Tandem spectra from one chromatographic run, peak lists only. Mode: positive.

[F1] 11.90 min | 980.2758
73.047 342
74.049 113
147.065 263
148.066 133
149.063 94
207.034 158
208.030 128
221.038 112
221.083 366
266.996 105
281.051 999
282.054 183
283.046 306
295.105 95
341.017 449
342.013 216
355.069 265
356.072 124
415.034 130
416.032 116
417.031 121
429.086 97

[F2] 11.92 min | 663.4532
57.071 77
95.084 175
135.063 67
147.117 26
201.136 92
253.190 142
327.067 77
383.142 150
384.143 235
439.203 623
440.208 266
495.266 999
496.265 363
551.323 76
552.334 55
663.456 31

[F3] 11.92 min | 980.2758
73.046 150
221.084 383
281.048 475
282.054 131
341.019 268
355.068 667
356.068 294
357.075 139
369.119 168
409.252 160
429.089 999
430.087 433
431.088 413
432.084 280
503.109 475
504.106 263
505.112 244
506.100 122
667.173 234
963.250 213
965.235 167
980.276 365

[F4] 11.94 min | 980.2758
207.028 440
221.083 513
222.082 176
281.049 881
282.050 384
283.046 324
295.104 497
355.071 750
356.063 159
358.944 240
369.117 163
429.093 644
430.088 183
431.089 338
432.090 151
503.106 999
504.109 796
505.107 103
651.141 94
781.549 87
965.816 101
980.281 357

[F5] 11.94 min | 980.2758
73.034 134
73.046 999
76.047 190
147.064 807
148.065 66
207.032 499
221.083 512
222.085 166
224.079 121
265.020 71
266.996 347
269.992 117
277.141 141
281.050 461
324.984 58
326.964 83
341.016 485
342.021 268
355.067 100
400.982 66
402.978 58
415.036 101

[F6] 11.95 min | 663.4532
57.069 195
97.101 28
151.034 37
161.131 28
267.213 29
307.105 34
327.075 128
363.167 39
383.139 190
384.141 57
439.203 454
440.207 198
441.207 49
495.265 999
496.268 547
497.274 109
498.270 47
543.467 36
551.325 175

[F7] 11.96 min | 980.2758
147.064 254
221.079 150
281.048 750
281.094 72
283.055 368
283.263 129
355.068 999
356.071 92
369.118 97
370.129 83
429.087 968
430.091 165
431.081 183
503.107 362
503.141 71
504.111 260
505.105 659
726.169 60
752.629 78
865.518 79
935.987 67
980.271 393

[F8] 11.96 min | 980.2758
73.047 774
147.065 420
148.065 180
207.033 179
221.085 689
281.049 999
282.054 256
283.053 241
295.101 181
326.966 65
341.017 270
342.017 79
343.012 120
355.072 498
356.066 314
357.062 200
415.034 122
416.039 82
417.033 78
429.087 273
477.246 147
534.964 103

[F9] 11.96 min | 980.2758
73.047 999
83.049 234
147.065 753
148.068 277
207.031 587
221.086 535
222.082 99
223.082 251
266.998 345
268.000 75
279.034 87
281.051 450
326.963 152
327.965 97
341.018 455
343.024 186
355.070 223
356.073 170
400.985 136
417.032 84
473.017 107
505.107 117

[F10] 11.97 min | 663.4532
57.070 241
307.106 42
327.076 123
383.140 268
384.143 50
439.203 486
440.207 270
441.211 53
495.265 999
496.268 534
497.271 122
551.327 131
552.331 70

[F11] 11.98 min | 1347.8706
681.919 27
685.432 998
686.440 534
686.519 24
687.437 82
1340.015 44
1347.877 999

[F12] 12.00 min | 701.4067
130.157 103
131.067 104
361.064 154
640.543 16
664.464 8
701.408 999

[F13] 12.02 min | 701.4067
503.305 105
567.274 63
654.505 9
701.407 999

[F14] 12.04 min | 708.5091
156.076 186
181.088 415
277.097 628
495.260 694
520.999 338
521.366 256
607.393 807
608.399 626
634.360 192
655.733 131
663.449 921
664.455 999
665.459 305
665.558 239
672.564 447
682.405 77
708.510 238

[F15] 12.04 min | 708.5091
89.059 302
328.092 204
439.198 230
495.198 597
495.261 729
496.265 778
498.537 503
541.356 434
551.326 787
552.336 999
561.395 651
601.442 421
608.391 671

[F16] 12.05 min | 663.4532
57.070 181
71.084 29
229.102 32
307.107 32
327.077 127
383.140 220
384.142 102
439.203 756
440.207 232
495.264 999
496.268 388
497.273 62
551.329 164
552.329 63
650.449 25

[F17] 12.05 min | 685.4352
71.084 479
109.098 252
127.146 347
133.084 367
133.098 98
307.259 32
350.214 394
493.389 67
669.546 85
685.429 999

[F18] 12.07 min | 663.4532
57.070 183
73.030 70
177.049 83
327.080 48
328.079 60
383.139 217
384.143 197
385.145 52
439.201 578
440.207 246
441.206 21
495.265 999
496.096 23
496.267 578
497.273 83
551.325 164
552.340 106

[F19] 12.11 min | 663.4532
57.071 22
108.053 54
130.161 157
251.141 23
311.302 35
327.076 102
383.138 185
384.136 51
396.807 20
407.222 53
439.200 368
440.210 260
495.267 999
496.268 543
497.282 56
544.391 93
551.325 98
588.195 22
619.843 20
663.462 49

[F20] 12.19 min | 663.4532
57.069 255
227.203 43
310.135 31
366.313 110
384.143 90
437.321 72
439.201 999
440.203 374
495.260 645
496.267 539
496.361 43
496.908 59
497.272 38
551.322 59
552.327 144
553.334 96
663.456 176

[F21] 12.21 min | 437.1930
90.063 483
107.072 217
133.084 817
151.101 224
177.114 64
239.145 495
437.197 999

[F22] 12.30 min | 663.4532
57.071 207
284.163 119
307.110 61
311.292 68
322.258 26
358.301 97
383.144 336
384.149 73
439.206 393
440.204 494
475.254 77
495.265 999
496.080 32
496.267 314
497.273 66
551.331 156
552.330 150

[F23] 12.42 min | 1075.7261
819.488 186
1075.714 999

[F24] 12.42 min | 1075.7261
139.112 380
395.237 184
397.311 286
611.463 95
819.488 64
854.698 49
985.723 87
1075.731 999

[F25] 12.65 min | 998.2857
71.086 92
73.046 260
147.064 171
207.030 62
221.084 230
223.062 119
266.999 176
281.051 418
282.049 100
283.001 53
341.017 873
345.003 88
355.069 999
356.070 569
357.067 399
371.098 465
372.102 354
373.097 87
415.034 94
429.087 287
430.093 85
445.114 56

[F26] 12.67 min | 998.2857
73.047 111
167.050 66
221.084 76
281.053 252
299.076 76
341.019 77
355.070 332
356.072 180
357.073 65
369.121 102
371.101 999
372.100 407
373.096 292
374.095 97
429.087 486
430.088 281
431.083 97
445.119 879
446.121 296
447.118 269
503.106 396
519.144 65

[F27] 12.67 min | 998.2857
74.050 87
81.070 95
130.156 78
147.064 146
148.068 70
221.085 73
223.064 258
224.063 131
266.996 216
281.051 248
297.081 55
341.020 544
342.021 175
355.068 999
356.071 374
357.068 92
371.101 199
372.106 72
415.036 63
429.087 294
430.089 240
432.084 74

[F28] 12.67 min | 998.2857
67.053 85
73.047 999
123.115 60
147.064 427
196.101 56
199.044 64
207.032 223
208.033 87
221.082 90
223.063 205
266.999 447
267.999 147
281.051 413
282.045 49
283.047 82
341.017 420
342.017 107
343.012 58
355.067 273
356.067 110
417.040 72
566.525 48

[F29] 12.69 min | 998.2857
73.048 139
74.045 195
147.064 471
266.999 332
281.050 410
282.047 121
341.017 901
342.025 190
343.019 293
353.306 174
355.071 999
356.071 478
357.071 304
371.104 140
372.105 189
373.101 140
415.040 194
429.086 290
430.090 224
431.085 140
759.598 166
800.598 156

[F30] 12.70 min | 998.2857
73.047 999
75.043 127
95.086 84
147.119 64
207.031 176
208.029 60
211.093 54
223.063 158
263.133 129
267.000 445
267.998 97
281.051 181
282.046 209
341.016 317
342.015 68
343.015 107
355.068 281
356.069 180
357.064 68
415.040 75
432.090 83
504.434 83

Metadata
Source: Tunicata
Instrument: 6545 Q-TOF LC/MS
Preparation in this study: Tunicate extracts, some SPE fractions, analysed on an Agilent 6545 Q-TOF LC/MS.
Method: Agilent 6545 Q-TOF LC/MS
Material: tunicate
Dataset: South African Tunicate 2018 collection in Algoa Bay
